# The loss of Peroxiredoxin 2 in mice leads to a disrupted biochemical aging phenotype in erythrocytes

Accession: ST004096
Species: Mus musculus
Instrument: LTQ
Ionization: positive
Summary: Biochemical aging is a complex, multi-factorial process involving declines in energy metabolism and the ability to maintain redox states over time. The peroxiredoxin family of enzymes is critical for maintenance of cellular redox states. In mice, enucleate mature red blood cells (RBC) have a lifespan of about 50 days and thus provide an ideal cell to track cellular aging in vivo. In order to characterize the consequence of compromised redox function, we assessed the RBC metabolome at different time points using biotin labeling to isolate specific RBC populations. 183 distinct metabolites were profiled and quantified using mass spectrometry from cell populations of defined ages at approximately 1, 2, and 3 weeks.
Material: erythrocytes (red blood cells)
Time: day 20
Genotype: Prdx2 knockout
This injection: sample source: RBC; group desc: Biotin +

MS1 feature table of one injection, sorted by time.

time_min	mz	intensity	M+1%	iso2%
4.83	413.1	2.1e4	-	-
4.83	739.1	7.9e4	-	-
4.83	626.4	7.6e4	-	-
4.83	229.2	7.5e4	-	-
4.83	916.4	7.5e4	-	-
4.83	543.7	6.7e4	-	-
4.83	722.2	6.0e4	-	-
4.83	544.6	5.9e4	-	-
4.83	747.9	5.5e4	-	-
4.83	447.4	5.5e4	-	-
4.83	540.5	5.4e4	-	-
4.83	756.9	4.8e4	-	-
4.83	960.5	4.7e4	-	-
4.83	431.3	4.2e4	-	-
4.83	813.0	3.7e4	-	-
4.83	935.7	3.4e4	-	-
4.83	534.4	3.3e4	-	-
4.83	921.1	2.9e4	-	-
4.83	804.4	2.7e4	-	-
4.83	319.3	2.5e4	-	-
4.83	393.4	2.3e4	-	-
4.83	956.8	2.3e4	-	-
4.83	282.2	2.2e4	-	-
4.83	435.3	2.0e4	-	-
4.83	938.6	1.8e4	-	-
4.83	353.4	1.6e4	-	-
4.83	507.6	1.5e4	-	-
4.84	228.2	7.4e4	-	-
4.84	650.2	7.0e4	-	-
4.84	628.0	5.7e4	-	-
4.84	948.7	3.0e4	-	-
4.85	668.8	8.0e4	-	-
4.85	784.7	7.3e4	-	-
4.85	805.6	5.7e4	-	-
4.85	549.4	4.8e4	-	-
4.85	782.5	2.8e4	-	-
4.85	559.5	2.8e4	-	-
4.85	551.9	2.6e4	-	-
4.85	791.0	2.6e4	-	-
4.85	522.7	1.8e4	-	-
